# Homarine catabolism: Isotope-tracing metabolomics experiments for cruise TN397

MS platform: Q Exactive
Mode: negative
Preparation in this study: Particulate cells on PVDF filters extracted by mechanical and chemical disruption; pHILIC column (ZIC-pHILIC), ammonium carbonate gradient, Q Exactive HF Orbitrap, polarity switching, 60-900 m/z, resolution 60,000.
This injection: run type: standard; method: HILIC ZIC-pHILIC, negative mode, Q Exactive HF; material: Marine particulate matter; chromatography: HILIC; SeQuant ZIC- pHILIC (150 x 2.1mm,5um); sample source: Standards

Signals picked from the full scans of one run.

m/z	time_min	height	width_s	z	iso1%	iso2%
149.0542	1.06	4.7e4	23	-	-	-
116.0343	1.06	4.4e4	14	-	-	-
135.0667	1.07	3.2e5	33	-	-	-
179.0569	1.07	1.1e5	15	-	-	-
151.0506	1.07	1.1e5	6	-	-	-
110.0713	1.07	8.1e4	18	-	-	-
61.0368	1.07	7.8e4	10	-	-	-
174.0667	1.07	7.6e4	18	-	-	-
191.0570	1.07	7.4e4	8	-	-	-
178.0616	1.07	7.0e4	9	-	-	-
205.0729	1.07	5.7e4	7	-	-	-
200.0574	1.07	5.7e4	12	-	-	-
152.0822	1.07	5.4e4	13	-	-	-
135.0191	1.07	5.4e4	12	-	-	-
157.0114	1.07	5.3e4	30	-	-	-
123.0302	1.07	5.2e4	9	-	-	-
139.0616	1.07	5.0e4	17	-	-	-
97.0509	1.07	4.7e4	11	-	-	-
115.0058	1.07	4.4e4	11	-	-	-
186.0780	1.09	3.6e5	52	-	-	-
108.0557	1.09	3.2e5	33	-	-	-
172.0623	1.09	2.3e5	47	-	-	-
158.0465	1.09	1.6e5	31	-	-	-
216.0890	1.09	1.5e5	9	-	-	-
119.0241	1.09	1.5e5	10	-	-	-
160.0509	1.09	1.5e5	15	-	-	-
174.0779	1.09	1.4e5	33	-	-	-
94.0400	1.09	1.3e5	20	-	-	-
112.0506	1.09	1.2e5	13	-	-	-
109.0509	1.09	9.7e4	20	-	-	-
137.0460	1.09	9.6e4	24	-	-	-
149.0825	1.09	9.1e4	16	-	-	-
193.0728	1.09	8.9e4	18	-	-	-
201.0891	1.09	7.9e4	21	-	-	-
176.0824	1.09	7.6e4	11	-	-	-
230.1048	1.09	6.7e4	52	-	-	-
119.0479	1.09	4.8e4	7	-	-	-
141.0661	1.09	4.2e4	12	-	-	-
112.0029	1.09	4.2e4	9	-	-	-
146.0464	1.10	8.0e4	10	-	-	-
